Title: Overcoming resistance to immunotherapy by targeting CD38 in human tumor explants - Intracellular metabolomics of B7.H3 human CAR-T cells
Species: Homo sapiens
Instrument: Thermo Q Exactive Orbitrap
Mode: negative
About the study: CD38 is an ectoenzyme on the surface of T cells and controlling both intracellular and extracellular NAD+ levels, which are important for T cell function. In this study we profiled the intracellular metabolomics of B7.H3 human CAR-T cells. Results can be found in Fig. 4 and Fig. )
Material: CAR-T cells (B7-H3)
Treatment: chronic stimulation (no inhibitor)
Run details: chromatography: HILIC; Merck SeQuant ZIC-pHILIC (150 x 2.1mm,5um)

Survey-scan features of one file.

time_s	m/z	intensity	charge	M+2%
527	232.924	3.1e6	-	-
527	288.908	1.6e6	-	-
528	129.019	5.0e7	1	1
528	191.019	2.3e7	1	1
528	85.029	3.1e6	-	-
528	128.035	1.6e6	-	-
530	208.934	1.2e7	-	-
530	210.931	4.5e6	-	-
530	198.954	4.0e6	-	-
530	199.049	2.9e6	-	-
530	172.957	1.8e6	-	-
531	215.032	7.1e7	1	33
531	96.969	3.1e7	1	37
531	163.073	2.9e7	-	-
531	154.062	8.1e6	1	-
531	123.061	8.1e6	-	-
531	118.051	5.2e6	-	-
531	147.029	3.3e6	-	-
531	439.148	2.6e6	1	-
531	308.098	2.4e6	-	-
531	319.006	2.2e6	1	35
531	364.118	2.1e6	1	-
531	170.093	2.1e6	-	-
531	291.071	2.1e6	-	-
531	291.083	1.8e6	-	-
531	283.029	1.6e6	-	-
532	231.062	4.5e7	1	2
532	292.071	3.1e7	1	31
532	242.079	2.9e7	1	-
532	174.040	1.6e7	1	-
532	142.998	5.5e6	-	-
532	201.051	5.4e6	1	-
532	323.061	4.3e6	1	-
532	105.019	3.4e6	-	-
532	379.068	3.4e6	1	-
532	305.051	1.9e6	-	-
532	117.019	1.9e6	-	-
532	391.032	1.8e6	-	-
532	139.051	1.7e6	-	-
532	201.017	1.6e6	-	-
533	226.996	1.7e7	1	38
533	161.009	9.9e6	-	-
533	87.008	8.3e6	1	-
533	363.037	3.3e6	-	-
533	89.024	2.8e6	-	-
533	235.045	2.7e6	1	-
533	351.073	2.4e6	-	-
533	111.008	1.9e6	-	-
533	391.088	1.7e6	1	32
534	353.089	8.2e6	1	-
534	337.105	3.3e6	-	-
534	335.043	2.6e6	1	-
534	352.093	2.0e6	-	-
534	130.051	1.5e6	-	-
535	337.058	1.1e7	-	-
535	365.053	8.7e6	1	3
535	336.062	2.7e6	-	-
535	364.056	2.1e6	-	-
537	171.006	1.7e7	1	-
537	318.095	1.2e7	1	2
537	309.063	5.5e6	1	30
537	256.095	4.9e6	1	-
537	197.021	3.9e6	-	-
538	197.807	4.7e6	-	-
538	195.810	3.0e6	-	-
538	222.998	3.0e6	-	-
538	165.032	2.3e6	-	-
538	162.839	2.3e6	-	-
538	160.842	2.2e6	-	-
538	130.051	2.1e6	-	-
538	199.804	2.0e6	-	-
538	165.046	1.9e6	-	-
539	422.143	3.7e6	1	-
540	165.040	3.8e8	1	1
540	339.073	2.9e8	1	3
540	338.077	7.2e7	-	-
540	331.088	4.3e6	1	-
541	96.970	5.6e6	-	-
541	353.070	4.6e6	1	3
541	92.047	1.5e6	-	-
542	94.980	1.8e7	-	-
543	187.022	2.7e6	1	-
543	191.036	1.6e6	-	-
545	269.013	6.0e6	1	-
545	353.053	3.3e6	1	-
545	307.047	1.8e6	1	-
548	346.991	3.3e6	1	5
548	343.041	2.1e6	1	-
549	226.996	3.5e6	1	36
553	346.055	2.5e6	1	-
554	245.030	1.5e6	1	-
557	145.062	1.8e7	1	1
557	247.093	1.7e6	1	-
560	662.102	3.4e6	1	6
560	119.035	2.0e6	1	-
560	540.052	1.7e6	1	-
561	271.003	2.8e6	-	-
563	124.007	6.5e7	1	5
563	367.051	1.1e7	1	-
563	349.058	1.7e6	1	-
564	339.056	1.7e6	1	-
565	300.039	4.0e6	1	5
567	359.042	3.5e7	1	3
567	115.003	1.2e7	1	-
567	358.046	8.8e6	-	-
567	174.017	7.8e6	-	-
567	375.037	4.5e6	1	5
567	278.998	4.0e6	1	4
567	131.046	2.9e6	1	-
567	316.035	2.1e6	-	-
567	347.042	1.9e6	1	-
567	374.041	1.8e6	-	-
567	201.021	1.7e6	1	-
567	322.021	1.6e6	1	-
568	175.024	4.6e8	1	1
568	351.056	1.4e7	1	4
568	317.031	7.6e6	1	4
568	421.096	5.0e6	1	3
569	129.019	3.7e6	-	-
569	114.019	3.4e6	1	-
569	418.092	1.7e6	1	-
571	362.036	6.7e6	1	-
572	186.004	1.5e7	1	1
572	261.072	5.2e6	1	-
579	94.980	1.7e7	-	-
580	273.024	5.5e6	1	2
583	306.076	1.2e7	1	4
583	243.014	8.6e6	1	1
583	309.080	3.1e6	1	5
585	219.050	1.7e6	1	-
587	214.048	1.6e7	1	-
587	129.019	6.5e6	-	-
589	94.980	1.9e7	-	-
590	319.078	3.0e6	1	6
591	247.045	1.5e6	-	-
592	146.045	1.3e8	1	1
592	174.040	2.8e7	1	1
592	128.035	1.7e7	1	1
592	152.059	1.2e7	-	-
592	102.056	6.8e6	1	-
592	182.058	5.3e6	1	-
592	168.027	3.5e6	1	-
592	315.080	3.2e6	1	-
593	96.969	4.5e6	-	-
593	244.058	3.2e6	1	13
597	160.025	2.6e6	1	-
601	132.030	2.5e7	1	1
601	94.980	1.7e7	-	-
601	137.040	1.0e7	-	-
604	75.008	4.4e6	-	-
605	435.077	7.5e6	-	-
605	363.033	3.1e6	1	-
606	171.006	2.3e7	1	-
606	426.021	1.0e7	1	-
608	337.105	8.6e6	1	2
608	336.106	1.8e6	-	-
611	277.056	8.8e6	1	2
612	346.007	1.6e6	1	-
614	351.102	2.9e6	1	-
615	164.056	6.2e7	1	1
615	268.029	2.4e6	-	-
615	117.019	1.8e6	-	-
616	89.024	2.6e6	-	-
616	186.038	2.3e6	1	-
617	606.073	5.4e6	1	5
617	364.068	3.9e6	1	-
617	111.008	2.9e6	-	-
620	94.980	2.1e7	-	-
620	382.079	1.8e6	1	-
624	87.008	1.3e7	-	-
624	99.009	3.0e6	-	-
627	85.029	2.5e6	-	-
629	383.046	1.4e7	-	-
629	419.067	6.8e6	1	5
629	165.040	4.6e6	1	-
629	152.980	1.7e6	1	-
629	423.038	1.7e6	-	-
630	191.019	8.3e7	1	-
630	147.030	5.3e7	1	-
630	409.042	4.4e7	1	4
630	129.019	4.3e7	1	1
630	391.032	3.2e7	1	3
630	87.008	1.6e7	1	1
630	99.008	4.6e6	1	-
631	427.053	1.7e7	1	4
631	401.057	1.5e7	1	4
631	390.036	8.1e6	-	-
631	426.056	4.1e6	-	-
631	245.030	1.9e6	-	-
633	209.030	2.1e7	1	2
633	408.046	1.1e7	-	-
633	384.050	2.1e6	1	-
634	111.008	7.8e6	1	-
634	407.027	5.4e6	1	-
634	406.031	1.5e6	-	-
635	99.008	4.3e6	-	-
635	425.037	3.5e6	1	-
635	207.014	2.8e6	1	6
636	101.024	1.1e7	-	-
636	163.024	3.1e6	1	-
